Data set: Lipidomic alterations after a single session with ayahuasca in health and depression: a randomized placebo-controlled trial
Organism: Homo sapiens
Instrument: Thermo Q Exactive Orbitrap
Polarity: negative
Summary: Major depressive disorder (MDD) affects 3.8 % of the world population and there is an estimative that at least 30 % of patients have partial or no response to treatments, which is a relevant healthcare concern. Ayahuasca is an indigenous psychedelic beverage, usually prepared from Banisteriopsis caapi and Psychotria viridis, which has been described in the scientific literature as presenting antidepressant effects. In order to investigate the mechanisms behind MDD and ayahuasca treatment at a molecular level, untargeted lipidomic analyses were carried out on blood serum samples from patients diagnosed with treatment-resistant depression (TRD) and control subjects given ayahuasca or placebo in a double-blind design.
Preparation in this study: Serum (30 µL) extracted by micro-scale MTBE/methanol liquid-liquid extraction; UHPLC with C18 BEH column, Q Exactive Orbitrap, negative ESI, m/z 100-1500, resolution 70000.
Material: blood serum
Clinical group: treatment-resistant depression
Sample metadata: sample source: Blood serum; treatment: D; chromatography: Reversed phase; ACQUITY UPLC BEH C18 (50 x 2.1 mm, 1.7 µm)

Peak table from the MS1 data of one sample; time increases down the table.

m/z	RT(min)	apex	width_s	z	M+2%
531.3178	11.18	2.1e5	4	-	-
1004.5554	11.19	4.0e5	16	-	-
1004.6097	11.19	3.1e5	9	-	-
878.5327	11.19	2.1e5	7	-	-
875.5720	11.20	4.1e5	16	1	-
676.2917	11.20	2.7e5	8	-	-
173.0041	11.20	2.2e5	9	-	-
981.5612	11.21	4.2e5	14	1	-
881.6217	11.21	3.4e5	10	-	-
479.4834	11.21	3.2e5	16	-	-
394.1742	11.21	2.6e5	8	-	-
897.6393	11.21	2.4e5	11	-	-
269.1759	11.21	2.1e5	11	-	-
980.5641	11.23	4.1e5	13	-	-
717.5915	11.23	3.3e5	9	-	-
405.2130	11.23	2.6e5	11	-	-
341.2231	11.23	2.4e5	7	-	-
199.0526	11.23	1.9e5	4	-	-
925.5772	11.24	3.9e5	16	-	-
158.1267	11.24	3.3e5	189	-	-
415.1974	11.24	3.0e5	8	-	-
287.1137	11.24	1.9e5	5	-	-
276.9588	11.25	3.1e5	114	-	-
722.5131	11.25	3.0e5	8	-	-
799.5537	11.26	4.2e5	19	-	-
801.8070	11.26	4.1e5	9	-	-
302.9991	11.26	3.9e5	89	-	-
358.9619	11.26	2.9e5	52	-	-
135.0452	11.26	2.6e5	4	-	-
1075.5926	11.26	2.6e5	11	-	-
200.1738	11.26	2.3e5	6	-	-
389.2907	11.26	2.2e5	5	-	-
217.0883	11.26	2.1e5	30	-	-
387.2393	11.26	1.7e5	5	-	-
379.1979	11.27	1.9e5	7	-	-
237.9927	11.27	1.6e5	6	-	-
775.6866	11.29	3.6e5	16	-	-
351.2519	11.29	2.2e5	21	-	-
747.5822	11.30	4.1e5	16	-	-
849.6315	11.30	4.1e5	19	-	-
963.5516	11.30	3.2e5	12	-	-
873.5874	11.30	2.7e5	11	-	-
489.2709	11.30	2.5e5	16	-	-
844.8569	11.30	2.3e5	9	-	-
1111.5686	11.30	2.3e5	8	-	-
801.5523	11.30	2.2e5	10	-	-
1007.6315	11.30	1.8e5	6	-	-
806.6184	11.31	3.7e5	14	1	-
717.5874	11.31	3.7e5	7	-	-
898.6126	11.31	2.8e5	9	-	-
206.9945	11.31	2.3e5	8	-	-
321.1554	11.31	2.1e5	6	-	-
102.8508	11.31	1.8e5	12	-	-
871.5928	11.32	3.4e5	6	-	-
447.2710	11.32	2.6e5	17	-	-
457.9989	11.32	2.3e5	40	-	-
144.1110	11.32	2.3e5	9	-	-
800.5557	11.32	2.0e5	5	-	-
621.0010	11.33	3.4e5	54	-	-
203.9826	11.33	3.2e5	11	-	-
591.3185	11.33	2.5e5	6	-	-
241.1808	11.33	2.5e5	9	-	-
977.9222	11.33	2.1e5	14	-	-
905.5851	11.34	3.3e5	16	-	-
748.5288	11.34	2.1e5	7	-	-
202.9970	11.34	1.7e5	4	-	-
448.9965	11.36	1.7e5	11	-	-
280.9788	11.37	3.4e5	79	-	-
389.2900	11.37	1.8e5	5	-	-
805.6487	11.38	4.2e5	14	-	-
362.9818	11.38	3.6e5	71	-	-
125.0971	11.38	2.5e5	78	-	-
409.3323	11.38	1.7e5	7	-	-
489.1910	11.39	2.5e5	40	-	-
227.0535	11.39	2.3e5	10	-	-
126.9050	11.39	2.2e5	23	-	-
355.0108	11.39	2.0e5	6	-	-
850.6336	11.41	3.3e5	12	-	-
843.8533	11.41	3.2e5	11	-	-
885.9006	11.41	3.2e5	7	-	-
535.5459	11.41	2.2e5	16	-	-
407.2828	11.41	2.1e5	9	-	-
418.2152	11.42	2.6e5	10	-	-
419.2399	11.42	2.5e5	19	-	-
256.2002	11.42	2.3e5	11	-	-
233.1031	11.42	1.7e5	12	-	-
487.2908	11.43	2.6e5	24	-	-
397.3322	11.43	2.2e5	16	-	-
441.0181	11.43	2.0e5	7	-	-
495.2245	11.43	1.9e5	7	-	-
143.0348	11.44	1.8e5	9	-	-
431.2652	11.44	1.6e5	4	-	-
675.7021	11.45	4.2e5	8	-	-
217.0134	11.45	3.8e5	4	-	-
521.5302	11.45	2.8e5	18	-	-
406.2891	11.45	2.0e5	4	-	-
375.1789	11.45	1.9e5	4	-	-
195.1026	11.45	1.8e5	8	-	-
847.6518	11.47	3.7e5	17	-	-
202.0294	11.47	2.8e5	7	-	-
211.0976	11.47	2.5e5	8	-	-
432.9507	11.47	2.3e5	8	-	-
377.2184	11.47	2.0e5	9	-	-
485.3086	11.48	2.3e5	24	-	-
144.1110	11.48	2.1e5	12	-	-
193.9621	11.48	1.8e5	4	-	-
297.0080	11.48	1.7e5	11	-	-
141.0227	11.49	3.5e5	17	-	-
253.1078	11.49	2.2e5	4	-	-
203.0926	11.49	1.7e5	4	-	-
257.2398	11.49	1.6e5	5	-	-
306.0265	11.50	2.2e5	30	-	-
377.0582	11.50	2.2e5	14	-	-
397.1616	11.50	2.0e5	4	-	-
359.2440	11.50	1.9e5	9	-	-
231.0873	11.51	2.8e5	19	-	-
341.1605	11.51	2.4e5	10	-	-
182.9886	11.51	1.9e5	10	-	-
501.3070	11.51	1.9e5	4	-	-
355.2854	11.51	1.6e5	7	-	-
717.7487	11.53	4.1e5	6	1	-
549.5615	11.53	3.3e5	12	-	-
687.5716	11.53	2.9e5	31	-	-
198.9755	11.53	2.4e5	19	-	-
208.0155	11.53	1.8e5	6	-	-
465.9866	11.54	2.5e5	22	-	-
519.1490	11.54	2.1e5	17	-	-
687.3635	11.54	1.9e5	4	-	-
389.2903	11.54	1.7e5	6	-	-
357.1557	11.55	2.7e5	22	-	-
311.1499	11.55	2.0e5	14	-	-
396.1463	11.55	2.0e5	14	-	-
591.3184	11.55	1.8e5	9	-	-
450.1980	11.55	1.7e5	8	-	-
627.0180	11.56	2.6e5	14	-	-
202.9969	11.56	2.5e5	19	-	-
131.0713	11.56	2.3e5	8	-	-
421.2443	11.56	2.2e5	9	-	-
283.2280	11.56	2.1e5	13	-	-
501.2705	11.56	2.0e5	17	-	-
385.2597	11.56	1.8e5	19	-	-
382.3409	11.56	1.7e5	4	-	-
297.1348	11.57	2.5e5	20	-	-
475.2908	11.57	2.4e5	15	-	-
139.0765	11.57	1.8e5	8	-	-
494.3412	11.57	1.7e5	4	-	-
431.2653	11.59	2.2e5	4	-	-
253.1074	11.59	2.2e5	4	-	-
406.2886	11.59	2.0e5	11	-	-
231.1237	11.59	1.5e5	6	-	-
745.7805	11.60	3.0e5	8	-	-
264.1606	11.60	2.2e5	20	-	-
313.2751	11.60	2.0e5	7	-	-
670.5738	11.60	2.0e5	13	-	-
100.9335	11.60	2.0e5	6	-	-
169.0505	11.60	1.8e5	7	-	-
214.1895	11.60	1.8e5	6	-	-
287.0447	11.61	3.0e5	14	-	-
197.0819	11.61	2.6e5	6	-	-
473.2779	11.62	4.0e5	32	-	-
408.1897	11.62	3.1e5	105	-	-
669.2956	11.62	2.5e5	25	-	-
531.3170	11.62	2.4e5	33	-	-
257.0518	11.62	2.3e5	6	-	-
591.5715	11.62	1.7e5	8	-	-
475.1748	11.63	2.8e5	30	-	-
501.3068	11.63	2.1e5	10	-	-
397.1620	11.63	2.0e5	6	-	-
197.1183	11.63	1.7e5	12	-	-
325.1419	11.63	1.6e5	8	-	-
250.9815	11.63	1.6e5	8	-	-
214.1086	11.63	1.5e5	5	-	-
315.1810	11.65	4.3e5	99	-	-
759.7960	11.65	3.3e5	7	-	-
387.2751	11.65	2.3e5	6	-	-
170.9112	11.66	2.6e5	26	-	-
108.9965	11.66	2.4e5	8	-	-
241.0712	11.66	2.1e5	12	-	-
541.3227	11.66	2.0e5	6	-	-
455.2652	11.66	1.8e5	10	-	-
347.2075	11.67	2.3e5	16	-	-
392.1565	11.67	2.1e5	5	-	-
483.1733	11.67	2.0e5	9	-	-
287.9942	11.67	1.9e5	4	-	-
117.0558	11.67	1.8e5	6	-	-
422.3021	11.68	3.0e5	46	-	-
141.0224	11.68	2.8e5	11	-	-
267.1237	11.68	2.5e5	17	-	-
487.2548	11.68	2.4e5	15	-	-
214.1531	11.68	2.3e5	24	-	-
243.1965	11.68	2.1e5	7	-	-
369.2644	11.68	1.9e5	19	-	-
469.1577	11.68	1.9e5	15	-	-
419.2282	11.69	3.9e5	82	-	-
255.1603	11.69	2.6e5	6	-	-
297.1346	11.69	2.4e5	47	-	-
211.0976	11.69	2.2e5	6	-	-
343.1396	11.69	2.1e5	24	-	-
439.3791	11.69	2.1e5	8	-	-
327.1906	11.71	3.9e5	91	-	-
457.2808	11.71	2.6e5	78	-	-
801.8425	11.71	2.5e5	5	-	-
787.8267	11.71	2.3e5	4	-	-
424.3880	11.71	2.0e5	16	-	-
295.0951	11.71	2.0e5	8	-	-
415.2706	11.71	2.0e5	9	-	-
399.2751	11.71	1.8e5	9	-	-
261.1707	11.71	1.8e5	4	-	-
367.2852	11.72	3.5e5	88	-	-
479.3227	11.72	2.8e5	21	-	-
441.0179	11.72	2.3e5	12	-	-
110.9758	11.72	2.2e5	10	-	-
279.1636	11.72	2.0e5	13	-	-
355.1529	11.72	1.8e5	5	-	-
431.1921	11.73	2.1e5	7	-	-
341.2228	11.73	2.0e5	9	-	-
491.2493	11.73	1.9e5	6	-	-
314.1685	11.73	1.9e5	6	-	-
419.2397	11.73	1.6e5	8	-	-
199.1340	11.74	3.7e5	99	-	-
457.2450	11.74	3.3e5	97	-	-
277.1292	11.74	1.9e5	6	-	-
208.0155	11.74	1.9e5	7	-	-
432.9509	11.74	1.8e5	9	-	-
247.1186	11.75	2.1e5	14	-	-
325.1058	11.75	1.9e5	6	-	-
397.1617	11.75	1.9e5	5	-	-
403.2700	11.77	3.2e5	54	-	-
141.0226	11.77	2.7e5	6	-	-
203.9999	11.77	2.5e5	35	-	-
341.1601	11.77	2.3e5	19	-	-
329.1969	11.77	2.1e5	9	-	-
111.0452	11.77	2.0e5	10	-	-
201.1497	11.77	1.5e5	11	-	-
313.1295	11.78	3.0e5	44	-	-
227.0537	11.78	2.8e5	71	-	-
141.0124	11.78	2.5e5	9	-	-
627.0176	11.78	2.3e5	9	-	-
209.0671	11.78	2.1e5	19	-	-
194.9886	11.78	2.1e5	22	-	-
257.0519	11.78	2.0e5	6	-	-
151.0764	11.78	1.9e5	6	-	-
153.0226	11.78	1.5e5	7	-	-
211.1339	11.79	4.1e5	55	-	-
323.2208	11.79	3.7e5	70	-	-
473.2389	11.79	3.2e5	98	-	-
112.0768	11.79	2.4e5	92	-	-
413.2543	11.79	2.3e5	25	-	-
264.1606	11.79	2.0e5	11	-	-
365.2360	11.79	2.0e5	12	-	-
335.1266	11.79	2.0e5	22	-	-
391.2336	11.79	2.0e5	15	-	-
321.1111	11.79	2.0e5	16	-	-
295.1533	11.79	1.8e5	4	-	-
519.3169	11.79	1.8e5	4	-	-
285.1709	11.80	3.0e5	90	-	-
533.2967	11.80	2.6e5	14	-	-
509.3542	11.80	2.4e5	33	-	-
150.0018	11.80	2.3e5	7	-	-
431.2649	11.80	2.2e5	12	-	-
317.1243	11.80	2.2e5	5	-	-
494.2241	11.80	2.0e5	16	-	-
515.3219	11.80	1.7e5	4	-	-
351.1578	11.80	1.6e5	4	-	-
361.2234	11.81	4.0e5	63	-	-
343.2124	11.81	3.6e5	46	-	-
216.9944	11.81	3.6e5	9	-	-
389.2902	11.81	2.2e5	14	-	-
282.2520	11.81	2.0e5	18	-	-
447.2236	11.83	3.5e5	65	-	-
257.2396	11.83	2.7e5	67	-	-
127.0400	11.83	2.5e5	31	-	-
149.0607	11.83	2.2e5	36	-	-
517.2641	11.83	2.0e5	7	-	-
380.1574	11.83	1.8e5	6	-	-
381.1685	11.83	1.8e5	10	-	-
417.2495	11.84	3.3e5	104	-	-
269.1760	11.84	3.3e5	95	-	-
409.4049	11.84	2.6e5	39	-	-
267.1238	11.84	2.3e5	4	-	-
206.1550	11.84	1.8e5	4	-	-
438.1978	11.84	1.8e5	7	-	-
427.3060	11.84	1.8e5	6	-	-
491.2860	11.84	1.6e5	4	-	-
371.2075	11.85	4.0e5	88	-	-
303.1814	11.85	3.8e5	91	-	-
643.5548	11.85	3.3e5	38	-	-
373.2231	11.85	3.2e5	89	-	-
241.0717	11.85	3.2e5	21	-	-
477.2703	11.85	3.0e5	47	-	-
517.3014	11.85	2.8e5	38	-	-
394.2704	11.85	2.4e5	9	-	-
396.1465	11.85	2.1e5	13	-	-
495.4419	11.85	2.1e5	19	-	-
170.9112	11.85	2.0e5	12	-	-
213.0768	11.85	2.0e5	18	-	-
385.2958	11.85	1.8e5	10	-	-
439.3790	11.85	1.8e5	8	-	-
345.1918	11.86	4.2e5	62	-	-
385.2232	11.86	2.5e5	68	-	-
501.2705	11.86	2.4e5	35	-	-
545.3329	11.86	2.3e5	8	-	-
345.2283	11.88	3.8e5	97	-	-
461.2394	11.88	3.8e5	75	-	-
507.4779	11.88	3.5e5	58	-	-
471.2595	11.88	2.7e5	48	-	-
387.2388	11.88	2.2e5	52	-	-
357.1319	11.88	1.6e5	5	-	-
387.2753	11.89	2.3e5	11	-	-
313.2748	11.89	2.2e5	22	-	-
392.1563	11.89	2.1e5	5	-	-
214.1894	11.89	1.8e5	8	-	-
279.2329	11.90	4.0e5	61	-	-
383.2803	11.90	3.6e5	67	-	-
489.2705	11.90	3.2e5	67	-	-
269.1395	11.90	2.9e5	108	-	-
315.2540	11.90	2.5e5	84	-	-
382.3408	11.90	2.4e5	35	-	-
214.1086	11.90	2.0e5	9	-	-
203.0298	11.90	1.7e5	4	-	-
403.2338	11.91	4.1e5	70	-	-
399.2026	11.91	3.3e5	81	-	-
399.2387	11.91	3.2e5	85	-	-
433.2442	11.91	3.2e5	86	-	-
283.2281	11.91	3.0e5	23	-	-
467.3740	11.91	2.5e5	22	-	-
221.1546	11.91	1.8e5	5	-	-
299.1133	11.91	1.7e5	9	-	-
411.3480	11.92	4.3e5	80	-	-
241.1809	11.92	3.9e5	93	-	-
173.0819	11.92	3.7e5	103	-	-
429.2493	11.92	3.5e5	108	-	-
470.2791	11.92	2.4e5	14	-	-
447.2709	11.92	2.3e5	31	-	-
245.1760	11.92	2.0e5	12	-	-
169.0506	11.92	1.6e5	4	-	-
341.2332	11.94	3.9e5	103	-	-
377.2181	11.94	2.7e5	30	-	-
281.1742	11.94	2.0e5	12	-	-
229.0380	11.94	1.8e5	8	-	-
213.0154	11.95	3.9e5	108	-	-
287.1501	11.95	3.6e5	99	-	-
229.1808	11.95	3.1e5	73	-	-
459.2238	11.95	2.6e5	35	-	-
503.2497	11.95	2.3e5	5	-	-
377.1818	11.95	2.2e5	12	-	-
461.3121	11.95	2.0e5	9	-	-
125.0608	11.95	1.8e5	5	-	-
377.9665	11.95	1.8e5	7	-	-
331.2126	11.95	1.7e5	7	-	-
301.2021	11.96	3.9e5	67	-	-
253.1435	11.96	3.1e5	30	-	-
401.1814	11.96	3.0e5	91	-	-
431.1919	11.96	2.9e5	17	-	-
135.0451	11.96	2.8e5	74	-	-
141.0226	11.96	2.6e5	12	-	-
357.1558	11.96	2.4e5	10	-	-
485.3088	11.96	2.2e5	9	-	-
397.1995	11.96	2.1e5	13	-	-
328.1837	11.96	2.0e5	13	-	-
494.2241	11.96	1.9e5	6	-	-
473.2766	11.97	4.0e5	33	-	-
501.3068	11.97	2.8e5	8	-	-
255.0876	11.97	2.8e5	111	-	-
515.3226	11.97	2.7e5	12	-	-
253.1073	11.97	2.4e5	21	-	-
352.2129	11.97	2.4e5	22	-	-
360.0163	11.97	2.1e5	9	-	-
293.0801	11.97	1.8e5	5	-	-
441.2863	11.97	1.6e5	5	-	-
287.1865	11.98	4.2e5	98	-	-
227.0925	11.98	4.2e5	118	-	-
375.2388	11.98	3.7e5	69	-	-
285.1345	11.98	3.6e5	99	-	-
397.3321	11.98	3.1e5	75	-	-
337.2054	11.98	2.8e5	17	-	-
687.5713	11.98	2.8e5	8	-	-
517.2649	11.98	2.7e5	15	-	-
143.0349	11.98	2.6e5	30	-	-
450.1980	11.98	2.5e5	21	-	-
365.2360	11.98	2.4e5	21	-	-
396.1469	11.98	2.1e5	4	-	-
545.3325	11.98	1.9e5	6	-	-
591.2794	11.98	1.8e5	6	-	-
514.3043	11.98	1.8e5	3	-	-
141.0111	12.00	2.7e5	9	-	-
211.0976	12.00	2.5e5	60	-	-
415.2703	12.00	2.4e5	14	-	-
287.0445	12.00	2.3e5	9	-	-
397.2239	12.00	2.0e5	10	-	-
394.1735	12.01	3.2e5	110	-	-
355.2854	12.01	3.0e5	97	-	-
317.0366	12.01	2.1e5	12	-	-
168.0302	12.01	2.1e5	22	-	-
413.2907	12.01	1.9e5	10	-	-
445.2441	12.02	4.3e5	66	-	-
351.2519	12.02	2.3e5	17	-	-
111.0452	12.02	2.2e5	4	-	-
297.1705	12.02	2.2e5	22	-	-
264.1607	12.02	2.0e5	7	-	-
